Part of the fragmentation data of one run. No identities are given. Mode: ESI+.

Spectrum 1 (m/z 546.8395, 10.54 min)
123.041:119 179.069:181 197.081:189 206.896:133 208.894:141 211.095:121 216.924:999 218.919:160 226.953:419 237.112:151 343.216:123 543.475:164 544.279:154 545.271:230

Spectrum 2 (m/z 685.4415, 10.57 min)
123.044:220 137.055:107 158.966:91 179.069:112 206.899:93 216.926:247 226.953:277 237.109:92 251.126:135 293.137:155 295.154:103 323.147:123 627.540:91 685.438:999

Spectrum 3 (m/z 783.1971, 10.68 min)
137.057:192 177.087:89 195.100:82 216.922:192 218.925:103 226.954:313 237.113:117 251.131:74 253.103:80 295.163:79 325.130:82 758.944:74 781.188:999 783.188:535

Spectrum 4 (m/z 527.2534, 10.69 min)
90.979:284 123.044:999 137.060:368 158.965:460 184.892:304 197.078:356 205.042:344 216.923:348 223.091:451 237.107:328 252.879:336 267.116:519 525.251:288 525.306:396

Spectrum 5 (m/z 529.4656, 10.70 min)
64.977:59 90.977:176 123.043:114 132.989:96 137.058:66 139.076:54 158.964:206 164.081:54 181.087:86 195.100:63 200.952:137 267.121:66 527.449:78 529.460:999

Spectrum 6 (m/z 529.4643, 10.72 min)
80.950:90 90.977:86 123.043:269 138.062:93 158.969:67 197.086:69 200.955:241 205.132:69 209.081:80 216.923:86 226.951:130 343.220:64 527.438:183 529.461:999

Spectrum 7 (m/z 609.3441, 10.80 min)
123.040:115 137.059:53 179.075:70 197.076:47 200.955:290 205.044:46 209.077:46 216.924:104 218.921:79 237.110:152 263.128:60 341.156:48 367.177:72 609.345:999

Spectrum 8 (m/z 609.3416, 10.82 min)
80.949:80 123.042:180 158.965:82 193.083:102 200.954:412 216.927:128 226.952:184 237.113:194 251.130:84 309.133:96 323.150:118 325.166:69 607.321:119 609.342:999

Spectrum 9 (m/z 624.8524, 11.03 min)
90.979:30 123.041:48 158.968:55 209.080:28 216.925:86 218.921:51 223.094:29 226.952:126 455.993:29 477.995:33 540.006:124 558.015:36 622.028:999 623.033:202

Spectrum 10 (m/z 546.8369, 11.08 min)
123.043:117 137.056:80 181.085:88 197.081:172 207.100:94 216.925:999 218.919:280 226.955:593 251.125:95 272.975:78 311.146:86 543.443:120 545.254:126 545.303:82

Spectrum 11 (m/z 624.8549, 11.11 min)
158.964:39 197.082:23 200.956:27 216.927:46 226.953:110 393.976:23 455.987:25 476.001:24 477.993:47 540.011:107 541.018:25 558.012:34 622.030:999 623.035:170

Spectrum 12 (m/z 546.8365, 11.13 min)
107.969:92 125.020:88 137.060:88 151.070:101 158.965:237 209.079:120 216.923:999 218.921:482 226.952:391 235.132:106 309.133:122 341.021:157 543.487:110 545.267:115

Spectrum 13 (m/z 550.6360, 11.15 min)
90.978:56 123.043:66 158.964:31 162.996:31 175.036:29 179.068:36 193.080:36 195.103:29 197.079:46 216.924:30 218.919:51 226.950:85 548.611:34 550.629:999

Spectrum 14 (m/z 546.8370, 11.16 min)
80.948:299 123.042:147 158.967:171 200.955:122 206.898:156 208.891:110 209.079:146 211.097:174 216.924:999 218.922:307 226.953:822 344.865:139 544.298:172 544.472:107

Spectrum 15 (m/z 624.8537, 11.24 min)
90.976:36 121.061:27 123.042:35 181.083:21 216.925:93 223.095:26 226.953:104 237.113:25 293.128:23 477.987:33 540.007:82 558.017:55 622.030:999 623.031:182

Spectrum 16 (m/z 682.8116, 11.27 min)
83.060:228 123.043:253 137.056:282 216.925:461 226.955:999 311.151:214 325.161:199 351.185:193 352.900:467 367.174:268 410.857:500 412.853:241 478.838:268 611.304:175

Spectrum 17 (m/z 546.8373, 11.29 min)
80.948:297 90.978:201 158.964:289 165.059:146 177.089:173 179.066:140 197.078:226 206.895:161 209.076:175 216.922:999 218.919:289 226.952:838 237.113:187 311.152:167

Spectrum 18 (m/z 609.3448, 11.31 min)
90.977:55 158.965:66 200.952:285 209.079:65 216.927:91 218.920:96 226.954:93 235.131:47 253.106:48 295.151:53 307.152:75 367.178:70 607.316:56 609.341:999

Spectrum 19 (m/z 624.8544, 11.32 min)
90.977:23 123.043:40 132.990:18 158.964:29 195.102:19 216.924:46 226.952:68 265.109:16 477.993:23 540.008:102 541.011:32 558.017:29 622.030:999 623.036:115

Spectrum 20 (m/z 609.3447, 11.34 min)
80.948:84 123.042:61 137.057:52 177.091:55 179.070:84 193.087:60 200.954:264 216.923:160 218.922:140 226.952:86 253.106:67 336.926:74 607.331:121 609.342:999

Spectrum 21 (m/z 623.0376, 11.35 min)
83.060:75 137.059:105 200.957:69 216.923:276 218.923:63 226.951:607 237.118:63 295.157:79 352.901:151 362.934:80 420.891:78 620.464:86 621.414:76 623.036:999

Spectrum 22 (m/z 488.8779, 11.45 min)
80.948:141 82.945:118 90.977:252 137.060:84 158.966:337 197.080:156 216.925:632 218.921:219 223.094:69 226.954:999 261.072:79 354.896:65 487.253:81 487.372:154

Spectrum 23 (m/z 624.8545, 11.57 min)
158.966:39 211.095:39 216.924:98 218.924:31 226.951:130 237.110:31 413.978:39 415.982:34 455.984:28 477.988:37 540.009:107 558.031:36 622.030:999 623.029:181

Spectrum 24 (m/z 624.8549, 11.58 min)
123.043:24 158.966:20 209.081:16 216.924:87 218.921:36 226.954:134 251.125:20 295.117:20 311.151:18 351.181:15 352.901:38 622.029:999 623.037:186 623.299:24

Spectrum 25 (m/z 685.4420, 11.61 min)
80.949:97 123.045:154 124.047:104 158.963:106 179.072:108 193.082:97 206.898:93 211.096:133 216.924:529 218.918:152 226.953:568 342.870:117 683.633:135 685.440:999

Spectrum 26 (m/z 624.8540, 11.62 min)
90.977:15 158.965:21 216.923:58 218.921:23 226.952:137 295.158:21 327.146:14 352.902:36 362.929:20 420.893:31 540.007:22 622.030:999 623.031:152 623.335:15

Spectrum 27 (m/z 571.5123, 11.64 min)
123.042:279 137.058:127 163.074:70 179.069:81 195.103:105 197.080:93 200.953:70 207.104:94 223.100:119 226.953:70 239.089:92 253.105:113 353.163:95 571.506:999

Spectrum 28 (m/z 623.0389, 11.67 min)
90.978:368 137.058:127 158.965:171 216.924:508 226.951:577 237.112:164 455.990:231 475.998:216 477.989:302 540.010:999 541.011:174 558.018:304 619.444:138 623.034:777

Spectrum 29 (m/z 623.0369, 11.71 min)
80.949:144 158.962:187 216.925:408 218.916:105 226.951:645 323.142:93 351.176:100 455.980:97 475.999:114 540.007:420 541.006:120 558.017:284 621.314:112 623.031:999

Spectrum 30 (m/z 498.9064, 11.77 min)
90.978:175 123.044:133 137.060:94 158.964:269 195.100:69 197.080:111 221.119:61 226.952:999 235.131:67 237.110:82 251.125:64 253.105:170 369.194:98 497.256:101

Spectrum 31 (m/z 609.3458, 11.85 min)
123.043:87 137.056:68 179.069:49 181.086:48 200.953:386 216.924:97 226.956:64 235.134:64 237.108:68 239.121:54 336.927:171 349.197:54 607.325:49 609.340:999

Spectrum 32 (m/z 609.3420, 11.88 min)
123.043:77 132.986:64 137.056:57 158.965:70 163.075:73 200.953:464 216.925:95 223.093:62 226.951:145 237.109:80 251.127:58 336.922:55 607.319:59 609.341:999

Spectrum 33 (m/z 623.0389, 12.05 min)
80.949:199 123.041:211 137.056:228 158.965:314 209.081:194 216.925:508 226.954:999 237.111:284 455.987:209 475.994:348 477.994:589 540.007:909 558.015:362 623.033:934

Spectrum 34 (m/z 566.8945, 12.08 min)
90.977:81 123.042:100 158.965:87 193.086:63 207.100:56 209.080:55 218.918:60 226.952:999 237.111:82 277.105:55 293.137:53 323.149:62 362.926:151 565.288:109

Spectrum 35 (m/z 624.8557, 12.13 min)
123.042:33 137.058:27 158.964:60 209.081:40 216.924:125 226.952:118 237.109:30 455.986:33 477.991:41 540.007:108 541.006:33 558.018:54 622.030:999 623.032:195

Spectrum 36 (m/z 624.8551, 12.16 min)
90.977:36 123.042:34 158.967:54 197.081:26 216.923:56 226.954:214 237.112:30 393.974:28 413.979:28 477.999:35 540.012:127 558.017:30 622.028:999 623.033:150

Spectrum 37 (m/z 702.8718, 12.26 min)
90.975:66 119.010:59 123.041:61 137.058:61 158.964:198 181.084:63 216.926:203 226.952:999 232.912:82 237.112:69 362.923:67 437.190:58 699.632:60 700.611:93

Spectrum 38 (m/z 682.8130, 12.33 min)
123.041:161 216.923:578 226.952:999 295.152:128 323.149:145 342.871:215 352.898:201 410.856:318 412.857:136 420.887:292 421.198:139 430.910:129 679.346:313 680.449:158

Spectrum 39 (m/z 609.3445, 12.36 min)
64.979:61 90.975:105 158.966:98 163.075:49 197.078:69 200.954:775 206.893:70 216.924:84 223.096:57 226.953:149 237.110:111 251.124:93 336.929:75 609.342:999

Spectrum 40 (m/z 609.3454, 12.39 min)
123.044:97 125.022:55 137.057:89 191.074:62 197.079:87 200.953:482 216.923:89 218.920:74 235.130:65 323.119:57 323.153:59 336.928:88 607.317:68 609.339:999

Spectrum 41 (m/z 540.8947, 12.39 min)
123.045:137 197.080:87 200.952:999 216.924:171 226.952:163 237.109:137 256.265:133 271.123:86 336.932:276 337.062:86 353.192:85 409.219:90 538.258:136 539.278:220

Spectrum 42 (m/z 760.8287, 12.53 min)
90.976:73 158.966:144 216.924:358 218.922:207 226.953:999 309.175:70 352.897:412 354.898:131 362.926:230 420.886:313 488.868:96 498.915:70 757.382:78 757.654:79

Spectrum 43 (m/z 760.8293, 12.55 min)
90.975:112 123.041:220 158.965:229 200.953:82 216.924:199 218.919:141 226.954:999 251.126:104 284.911:174 294.939:86 352.895:382 362.928:137 420.889:179 422.883:102

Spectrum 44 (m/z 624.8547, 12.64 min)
90.978:31 123.042:41 158.965:67 216.924:57 218.922:22 226.952:100 415.977:32 455.988:24 475.993:53 477.991:50 540.009:105 558.018:48 622.028:999 623.035:223

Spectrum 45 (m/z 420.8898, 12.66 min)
80.949:358 90.977:999 123.042:220 158.966:601 162.999:90 191.072:99 193.086:143 216.922:594 218.925:181 226.952:498 237.113:206 293.135:127 419.244:139 419.291:171

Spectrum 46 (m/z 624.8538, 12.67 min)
90.978:43 123.044:27 158.964:72 193.084:24 216.923:118 218.918:64 226.952:215 277.144:25 323.148:25 477.988:40 540.009:138 558.021:60 622.030:999 623.033:214

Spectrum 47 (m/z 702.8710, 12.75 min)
90.976:65 123.043:77 137.059:79 158.965:176 216.925:69 226.952:999 237.116:78 271.120:81 294.942:85 295.153:63 362.927:121 430.916:148 437.200:64 699.630:76

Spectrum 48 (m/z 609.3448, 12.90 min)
123.042:111 158.966:61 164.080:45 200.954:619 205.089:53 208.892:62 216.925:56 226.954:158 235.129:62 237.109:129 307.154:65 349.164:96 607.375:57 609.338:999

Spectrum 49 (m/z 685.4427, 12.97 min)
137.058:48 211.096:27 216.925:261 218.919:71 226.953:198 235.130:24 342.877:42 352.902:24 381.196:34 410.844:24 683.334:26 683.565:24 683.644:30 685.439:999

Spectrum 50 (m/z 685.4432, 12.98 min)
123.040:29 132.986:28 158.964:55 162.999:31 179.076:26 181.086:32 200.949:25 206.900:24 216.924:173 218.924:56 226.953:218 420.879:25 683.628:47 685.438:999

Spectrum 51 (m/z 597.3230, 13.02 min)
64.976:163 90.976:94 121.063:87 137.055:83 158.966:208 181.083:73 190.929:104 200.953:999 209.080:86 216.921:134 226.951:192 237.112:125 307.156:80 326.902:132

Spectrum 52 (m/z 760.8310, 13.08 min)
90.976:101 158.966:193 195.102:57 200.950:127 216.924:306 218.924:210 226.952:999 235.090:63 336.929:70 352.896:339 354.896:97 362.925:151 420.887:295 430.919:89

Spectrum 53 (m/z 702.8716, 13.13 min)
90.977:77 123.043:17 158.965:108 175.037:18 200.952:40 226.953:999 227.955:39 294.940:43 362.926:149 363.927:27 375.180:16 430.914:107 498.901:25 572.859:19

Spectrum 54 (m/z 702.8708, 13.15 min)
90.978:46 158.965:131 200.953:10 226.953:999 227.958:19 228.956:20 294.940:63 362.928:183 363.935:24 430.913:84 498.903:16 566.895:10 700.353:10

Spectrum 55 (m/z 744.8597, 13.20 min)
83.061:87 90.976:38 158.966:87 200.954:999 226.953:237 268.941:61 310.926:31 336.928:858 337.932:31 378.919:55 404.917:281 430.922:37 446.902:42 472.904:180

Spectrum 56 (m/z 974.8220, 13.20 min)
90.977:56 200.954:56 226.953:630 294.939:157 336.926:73 362.927:603 363.936:55 430.915:999 498.903:454 566.887:474 634.878:256 702.868:203 770.842:96 974.821:58

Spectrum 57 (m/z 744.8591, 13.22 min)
83.060:39 123.042:35 158.964:78 200.953:999 201.955:49 226.953:400 268.941:54 336.928:903 337.928:37 378.917:35 404.917:323 472.899:164 514.890:45 540.895:39

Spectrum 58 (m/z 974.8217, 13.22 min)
158.964:62 226.953:527 294.941:111 362.929:398 363.932:51 430.914:999 498.902:330 566.888:556 567.891:61 634.878:275 702.864:182 708.826:43 770.845:101 838.835:40

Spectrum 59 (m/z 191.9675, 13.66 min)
64.928:149 72.937:237 74.933:129 84.938:165 90.904:873 92.900:289 107.050:999 107.931:559 108.914:129 109.928:161 125.965:125 135.044:828 149.941:216 167.952:127

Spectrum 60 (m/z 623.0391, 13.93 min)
125.992:40 289.944:46 331.956:59 351.963:58 393.973:173 413.980:100 415.973:117 455.989:165 475.993:183 477.990:284 540.006:999 541.010:108 558.017:291 623.031:940

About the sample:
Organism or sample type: Homo sapiens
Instrument: maXis
Preparation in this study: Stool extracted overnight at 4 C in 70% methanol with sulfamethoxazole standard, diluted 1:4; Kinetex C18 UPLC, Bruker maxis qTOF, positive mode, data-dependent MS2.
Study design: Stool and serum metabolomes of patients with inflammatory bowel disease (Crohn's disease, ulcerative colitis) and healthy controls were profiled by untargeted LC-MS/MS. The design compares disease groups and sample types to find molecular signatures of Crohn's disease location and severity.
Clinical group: Crohn's disease
Material: feces
Study: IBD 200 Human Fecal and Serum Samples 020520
